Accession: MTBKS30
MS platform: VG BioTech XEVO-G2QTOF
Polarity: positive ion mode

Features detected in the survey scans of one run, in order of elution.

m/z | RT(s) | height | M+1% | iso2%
186.953 | 369 | 2.0e2 | - | -
153.127 | 369 | 2.0e2 | - | -
1012.485 | 369 | 1.7e2 | - | -
102.013 | 369 | 1.6e2 | - | -
525.219 | 369 | 2.4e2 | - | -
143.037 | 369 | 1.4e2 | - | -
113.099 | 369 | 1.2e2 | - | -
171.992 | 369 | 1.7e2 | - | -
139.986 | 369 | 1.6e2 | - | -
470.257 | 369 | 1.6e2 | - | -
130.969 | 369 | 1.4e2 | - | -
974.547 | 369 | 1.2e2 | - | -
184.987 | 370 | 3.0e2 | - | -
265.166 | 370 | 1.5e2 | - | -
570.243 | 370 | 2.6e2 | - | -
530.306 | 370 | 2.6e2 | - | -
90.503 | 370 | 1.3e2 | - | -
284.176 | 370 | 2.7e2 | - | -
125.098 | 370 | 2.3e2 | - | -
188.958 | 370 | 1.4e2 | - | -
625.219 | 370 | 1.3e2 | - | -
239.160 | 370 | 1.2e2 | - | -
209.152 | 370 | 1.2e2 | - | -
128.950 | 370 | 1.7e2 | - | -
625.196 | 370 | 1.2e2 | - | -
568.220 | 371 | 2.0e2 | - | -
570.235 | 371 | 1.9e2 | - | -
571.233 | 371 | 1.4e2 | - | -
407.300 | 371 | 1.3e2 | - | -
184.984 | 371 | 2.0e2 | - | -
550.221 | 371 | 1.6e2 | - | -
295.224 | 371 | 1.5e2 | - | -
397.129 | 372 | 2.3e2 | - | -
169.978 | 372 | 2.7e2 | - | -
130.965 | 372 | 2.7e2 | - | -
568.233 | 372 | 2.0e2 | - | -
172.108 | 372 | 2.6e2 | - | -
107.086 | 372 | 1.2e2 | - | -
437.270 | 373 | 2.6e2 | - | -
391.263 | 373 | 1.2e2 | - | -
163.037 | 373 | 2.0e2 | - | -
184.988 | 373 | 1.4e2 | - | -
471.264 | 373 | 1.2e2 | - | -
536.227 | 373 | 1.2e2 | - | -
185.150 | 373 | 1.6e2 | - | -
604.294 | 373 | 1.3e2 | - | -
171.141 | 373 | 1.3e2 | - | -
112.518 | 373 | 1.2e2 | - | -
454.276 | 374 | 1.5e2 | - | -
485.253 | 374 | 2.1e2 | - | -
425.260 | 374 | 1.4e2 | - | -
707.222 | 374 | 1.3e2 | - | -
517.219 | 374 | 1.9e2 | - | -
186.952 | 374 | 1.6e2 | - | -
567.225 | 374 | 3.8e2 | - | -
169.976 | 374 | 2.6e2 | - | -
425.276 | 374 | 1.7e2 | - | -
437.275 | 374 | 1.7e2 | - | -
143.038 | 374 | 1.4e2 | - | -
534.229 | 374 | 1.3e2 | - | -
608.200 | 374 | 1.2e2 | - | -
365.149 | 375 | 2.6e2 | - | -
417.241 | 375 | 2.2e2 | - | -
1040.512 | 375 | 1.9e2 | - | -
147.930 | 377 | 1.6e2 | - | -
184.980 | 377 | 1.5e2 | - | -
553.249 | 377 | 2.3e2 | - | -
709.214 | 377 | 1.2e2 | - | -
549.205 | 377 | 1.2e2 | - | -
169.972 | 377 | 1.7e2 | - | -
169.980 | 378 | 3.0e2 | - | -
552.250 | 378 | 2.2e2 | - | -
163.041 | 378 | 1.5e2 | - | -
267.169 | 378 | 1.4e2 | - | -
110.018 | 379 | 3.4e2 | - | -
600.308 | 379 | 3.3e2 | - | -
223.991 | 379 | 1.5e2 | - | -
163.031 | 379 | 1.5e2 | - | -
139.985 | 379 | 1.7e2 | - | -
141.981 | 379 | 1.4e2 | - | -
596.311 | 379 | 1.2e2 | - | -
90.506 | 379 | 1.2e2 | - | -
171.137 | 379 | 1.8e2 | - | -
188.958 | 379 | 1.7e2 | - | -
223.164 | 380 | 1.5e2 | - | -
125.097 | 380 | 2.4e2 | - | -
567.226 | 380 | 1.7e2 | - | -
190.958 | 380 | 1.2e2 | - | -
169.125 | 380 | 1.2e2 | - | -
154.989 | 380 | 1.2e2 | - | -
90.506 | 380 | 1.3e2 | - | -
171.150 | 380 | 1.8e2 | - | -
171.993 | 380 | 1.4e2 | - | -
171.135 | 380 | 1.3e2 | - | -
453.258 | 380 | 3.0e2 | - | -
549.221 | 380 | 2.5e2 | - | -
551.237 | 380 | 2.3e2 | - | -
182.983 | 381 | 1.9e2 | - | -
163.038 | 381 | 1.8e2 | - | -
149.930 | 381 | 1.6e2 | - | -
